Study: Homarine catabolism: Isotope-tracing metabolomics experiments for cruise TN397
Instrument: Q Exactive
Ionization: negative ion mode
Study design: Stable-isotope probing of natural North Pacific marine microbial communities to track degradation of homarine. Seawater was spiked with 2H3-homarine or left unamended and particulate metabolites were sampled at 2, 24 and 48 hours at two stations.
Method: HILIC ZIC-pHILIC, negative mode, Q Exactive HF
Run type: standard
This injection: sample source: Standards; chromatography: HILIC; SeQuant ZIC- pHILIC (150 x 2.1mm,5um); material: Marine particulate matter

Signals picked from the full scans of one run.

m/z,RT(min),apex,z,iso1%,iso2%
177.0411,19.27,3.8e4,-,-,-
125.0711,19.27,3.7e4,-,-,-
146.0544,19.28,5.6e4,-,-,-
61.9960,19.30,4.8e5,-,-,-
112.0506,19.30,4.7e4,-,-,-
61.0074,19.30,3.9e4,-,-,-
61.0269,19.32,9.6e4,-,-,-
143.0705,19.32,4.4e4,-,-,-
124.0124,19.32,3.2e4,-,-,-
215.0094,19.33,4.5e4,-,-,-
144.9746,19.33,4.2e4,-,-,-
118.9412,19.33,4.2e4,-,-,-
214.0806,19.35,9.4e4,-,-,-
61.2216,19.35,4.0e4,-,-,-
164.0652,19.35,3.6e4,-,-,-
102.0186,19.35,3.5e4,-,-,-
256.9466,19.35,3.4e4,-,-,-
228.0889,19.36,7.4e4,-,-,-
204.0886,19.36,6.0e4,-,-,-
164.9387,19.36,4.6e4,-,-,-
121.0590,19.36,4.3e4,-,-,-
146.0463,19.36,3.8e4,-,-,-
147.0556,19.36,3.7e4,-,-,-
158.0717,19.36,3.6e4,-,-,-
225.0891,19.36,3.4e4,-,-,-
162.0778,19.38,3.5e4,-,-,-
167.0569,19.38,3.4e4,-,-,-
199.1699,19.42,3.9e4,-,-,-
153.0297,19.44,3.9e4,-,-,-
131.0354,19.45,3.8e5,-,-,-
76.9868,19.45,3.5e5,-,-,-
176.0459,19.45,6.5e4,-,-,-
115.0139,19.45,6.2e4,-,-,-
205.0728,19.45,5.5e4,-,-,-
210.0784,19.45,5.5e4,-,-,-
203.0934,19.45,5.4e4,-,-,-
149.0541,19.45,5.3e4,-,-,-
141.0297,19.45,4.5e4,-,-,-
176.0823,19.45,4.3e4,-,-,-
137.0541,19.45,4.2e4,-,-,-
122.0714,19.45,4.0e4,-,-,-
61.0042,19.47,6.7e4,-,-,-
93.0002,19.49,5.6e4,-,-,-
99.0553,19.49,3.8e4,-,-,-
133.9842,19.50,1.3e5,-,-,-
93.0194,19.50,6.4e4,-,-,-
126.0186,19.50,3.2e4,-,-,-
93.0276,19.52,4.0e4,-,-,-
174.0779,19.53,5.4e4,-,-,-
155.0353,19.53,4.0e4,-,-,-
123.0302,19.53,4.0e4,-,-,-
147.0555,19.53,3.2e4,-,-,-
96.0192,19.55,5.4e4,-,-,-
200.0938,19.55,4.9e4,-,-,-
97.0032,19.55,4.0e4,-,-,-
215.0096,19.55,4.0e4,-,-,-
143.0354,19.55,3.4e4,-,-,-
93.0447,19.56,6.4e4,-,-,-
191.0933,19.56,6.3e4,-,-,-
156.0559,19.56,5.5e4,-,-,-
207.9529,19.56,4.7e4,-,-,-
200.0574,19.56,4.3e4,-,-,-
102.0186,19.56,4.1e4,-,-,-
108.0444,19.56,3.3e4,-,-,-
159.0303,19.58,4.4e4,-,-,-
176.0459,19.58,4.0e4,-,-,-
114.0551,19.58,4.0e4,-,-,-
96.0444,19.59,5.1e4,-,-,-
212.2354,19.59,4.6e4,-,-,-
226.8953,19.59,3.5e4,-,-,-
61.0019,19.61,1.3e5,-,-,-
214.0808,19.61,9.6e4,-,-,-
211.9121,19.61,5.0e4,-,-,-
169.0512,19.61,4.0e4,-,-,-
123.0383,19.61,3.6e4,-,-,-
132.0194,19.64,5.6e4,-,-,-
158.0715,19.64,3.8e4,-,-,-
84.0443,19.66,3.4e4,-,-,-
210.0782,19.67,4.4e4,-,-,-
283.6374,19.67,3.4e4,-,-,-
176.0572,19.69,6.4e4,-,-,-
205.0728,19.69,5.8e4,-,-,-
157.0113,19.69,5.4e4,-,-,-
85.0032,19.70,5.8e4,-,-,-
172.0510,19.70,5.6e4,-,-,-
135.0191,19.70,5.1e4,-,-,-
125.0710,19.70,4.0e4,-,-,-
137.0540,19.70,4.0e4,-,-,-
141.0660,19.70,3.9e4,-,-,-
61.1149,19.73,1.9e5,-,-,-
107.0368,19.73,7.0e4,-,-,-
228.0697,19.73,5.5e4,-,-,-
238.8917,19.73,4.6e4,-,-,-
122.0237,19.73,4.4e4,-,-,-
158.0352,19.75,4.8e4,-,-,-
134.9809,19.76,1.6e5,-,-,-
85.0396,19.76,7.3e4,-,-,-
61.0368,19.76,6.2e4,-,-,-
102.9876,19.76,6.1e4,-,-,-
93.0277,19.76,4.6e4,-,-,-
